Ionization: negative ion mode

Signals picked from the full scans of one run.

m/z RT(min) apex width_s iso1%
117.926 10.43 2.9e1 7 -
145.931 10.43 1.4e1 8 -
722.382 10.43 1.0e1 4 -
176.842 10.43 8.5e0 4 -
183.013 10.44 1.1e1 10 -
337.215 10.44 6.1e0 4 -
125.877 10.44 2.8e1 11 -
103.922 10.44 1.3e1 14 -
144.916 10.44 9.5e0 8 -
100.934 10.45 3.1e1 5 -
160.843 10.45 2.3e1 9 -
677.364 10.45 7.1e0 5 -
249.156 10.46 1.9e1 6 -
161.862 10.46 1.4e1 5 -
199.810 10.46 1.2e1 5 -
134.897 10.47 2.4e1 7 -
189.853 10.47 8.1e0 6 -
137.009 10.49 3.3e1 28 -
101.928 10.49 5.1e0 4 -
186.892 10.49 5.1e0 4 -
207.840 10.49 1.2e1 3 -
172.826 10.49 7.6e0 6 -
151.873 10.49 4.1e0 5 -
170.830 10.50 1.4e1 5 -
676.373 10.50 1.1e1 4 -
162.985 10.51 1.7e1 7 -
114.938 10.51 1.4e1 6 -
179.846 10.51 6.1e0 5 -
127.872 10.53 2.4e1 4 -
195.811 10.53 1.4e1 10 -
168.837 10.53 7.1e0 5 -
167.865 10.53 4.1e0 5 -
190.856 10.53 3.0e0 4 -
418.980 10.54 1.2e1 4 -
125.929 10.55 1.9e1 6 -
217.868 10.55 8.1e0 3 -
197.814 10.56 2.2e1 4 -
170.833 10.56 1.4e1 6 -
101.943 10.56 9.1e0 5 -
270.861 10.56 5.1e0 5 -
117.929 10.57 2.9e1 12 -
186.848 10.57 5.9e0 3 -
448.972 10.59 1.6e1 3 -
440.937 10.59 9.2e0 5 -
721.374 10.60 2.4e1 4 -
134.897 10.60 2.2e1 9 -
160.846 10.60 2.0e1 7 -
183.854 10.60 3.0e0 4 -
134.987 10.62 1.0e1 6 -
102.949 10.63 2.8e1 45 -
103.923 10.63 1.6e1 8 -
405.271 10.64 1.6e1 5 -
207.839 10.64 1.4e1 2 -
125.930 10.65 2.0e1 7 -
206.976 10.65 1.2e1 6 -
163.859 10.65 1.2e1 5 -
183.011 10.67 1.1e1 5 -
216.858 10.67 9.1e0 5 -
112.986 10.67 7.1e0 3 -
126.932 10.67 6.1e0 8 -
199.862 10.68 1.2e1 4 -
159.872 10.68 1.1e1 6 -
162.836 10.69 2.2e1 4 -
145.930 10.69 1.5e1 5 -
188.845 10.69 8.1e0 4 -
162.988 10.70 1.1e1 5 -
144.924 10.71 1.6e1 4 -
419.979 10.71 7.1e0 3 -
173.869 10.71 1.7e1 7 -
441.949 10.71 5.1e0 5 -
200.858 10.72 8.1e0 5 -
143.984 10.72 3.0e0 4 -
102.953 10.74 2.1e1 5 -
208.825 10.74 1.2e1 4 -
379.219 10.74 8.1e0 7 -
113.926 10.74 3.5e0 4 -
162.842 10.75 2.5e1 6 -
206.831 10.75 5.1e0 5 -
118.930 10.77 9.1e0 5 -
134.896 10.77 3.2e1 16 -
183.016 10.78 1.3e1 3 -
100.930 10.79 2.7e1 5 -
134.989 10.79 1.0e1 5 -
117.928 10.80 2.5e1 6 -
179.847 10.80 8.1e0 4 -
118.990 10.80 6.9e0 4 -
160.848 10.81 2.1e1 4 -
168.840 10.81 1.2e1 7 -
122.900 10.82 6.1e0 5 -
102.951 10.83 2.2e1 4 -
141.868 10.83 7.1e0 3 -
118.996 10.83 5.1e0 3 -
136.891 10.84 1.4e1 3 -
188.845 10.84 7.1e0 6 -
437.944 10.85 2.9e1 8 -
207.840 10.85 1.2e1 9 -
205.834 10.85 9.4e0 4 -
439.944 10.86 1.4e1 5 -
430.025 10.86 1.0e1 4 -
151.882 10.86 5.1e0 4 -
127.873 10.87 3.0e1 11 -
114.935 10.87 1.6e1 9 -
206.832 10.87 7.1e0 4 -
195.813 10.88 1.9e1 7 -
183.014 10.88 1.1e1 3 -
103.916 10.88 1.0e1 4 -
137.009 10.88 3.7e1 28 -
102.947 10.88 2.0e1 12 -
112.980 10.89 7.1e0 6 -
144.921 10.90 1.5e1 8 -
265.152 10.91 1.5e1 4 -
379.212 10.91 8.1e0 4 -
151.877 10.91 7.1e0 7 -
217.859 10.92 1.1e1 3 -
429.071 10.92 1.0e1 3 -
143.863 10.92 7.8e0 2 -
176.824 10.92 4.1e0 5 -
197.810 10.93 2.6e1 4 -
485.286 10.93 9.1e0 7 -
163.904 10.93 7.1e0 5 -
161.867 10.93 1.4e1 8 -
173.878 10.95 1.6e1 3 -
172.869 10.95 1.6e1 7 -
187.847 10.95 1.1e1 5 -
187.980 10.96 6.8e0 6 -
126.928 10.96 3.0e0 4 -
127.869 10.98 2.4e1 11 -
125.929 10.98 1.9e1 5 -
207.837 10.98 1.4e1 6 -
141.871 10.98 1.2e1 3 -
134.990 10.98 1.1e1 6 -
112.983 10.98 7.4e0 10 -
117.930 11.00 2.9e1 4 -
265.152 11.00 1.8e1 5 -
195.813 11.01 2.1e1 13 -
103.920 11.01 1.2e1 7 -
136.888 11.02 1.4e1 5 -
162.839 11.03 2.0e1 9 -
458.000 11.04 8.1e0 5 -
146.935 11.04 1.0e1 3 -
125.874 11.05 4.3e1 32 -
134.892 11.05 2.2e1 14 -
144.918 11.05 1.6e1 5 -
145.928 11.05 1.2e1 9 -
134.990 11.05 7.1e0 6 -
201.800 11.05 4.1e0 6 -
199.801 11.06 1.1e1 6 -
406.275 11.06 7.1e0 4 -
126.935 11.06 4.1e0 5 -
100.933 11.07 3.8e1 51 -
112.986 11.09 9.1e0 4 -
102.946 11.09 2.3e1 5 -
265.147 11.10 2.1e1 4 -
447.971 11.10 1.9e1 7 -
153.873 11.10 9.1e0 7 -
122.896 11.10 8.9e0 4 -
197.811 11.11 2.4e1 13 -
160.843 11.11 2.1e1 4 -
218.866 11.11 7.1e0 4 -
288.771 11.12 4.1e0 5 -
172.826 11.15 1.3e1 3 -
199.808 11.15 1.1e1 3 -
123.896 11.16 1.2e1 6 -
176.857 11.17 5.1e0 4 -
485.275 11.18 1.3e1 4 -
143.867 11.18 7.9e0 7 -
135.904 11.19 8.1e0 5 -
217.871 11.19 8.1e0 3 -
218.873 11.20 7.8e0 4 -
172.830 11.20 9.1e0 3 -
129.929 11.20 3.0e0 6 -
162.840 11.21 2.3e1 13 -
206.974 11.21 1.7e1 5 -
163.869 11.24 8.1e0 3 -
141.876 11.24 8.1e0 7 -
144.925 11.25 1.4e1 3 -
173.882 11.25 1.3e1 3 -
151.879 11.26 4.1e0 5 -
405.264 11.26 1.5e1 5 -
272.787 11.26 1.2e1 4 -
163.848 11.27 1.0e1 7 -
126.880 11.27 4.1e0 4 -
122.891 11.29 5.8e0 5 -
205.835 11.30 1.2e1 5 -
144.928 11.30 1.1e1 4 -
421.240 11.30 5.1e0 4 -
170.840 11.31 1.7e1 3 -
200.865 11.31 8.1e0 9 -
160.846 11.31 2.4e1 11 -
136.898 11.31 9.8e0 3 -
146.938 11.32 1.5e1 7 -
141.870 11.33 1.9e1 7 -
103.922 11.33 1.5e1 10 -
206.972 11.33 1.4e1 4 -
199.806 11.34 1.4e1 7 -
137.011 11.35 2.9e1 7 -
118.929 11.35 8.2e0 4 -
112.987 11.35 6.1e0 5 -
172.831 11.36 1.5e1 5 -
143.863 11.36 1.1e1 6 -
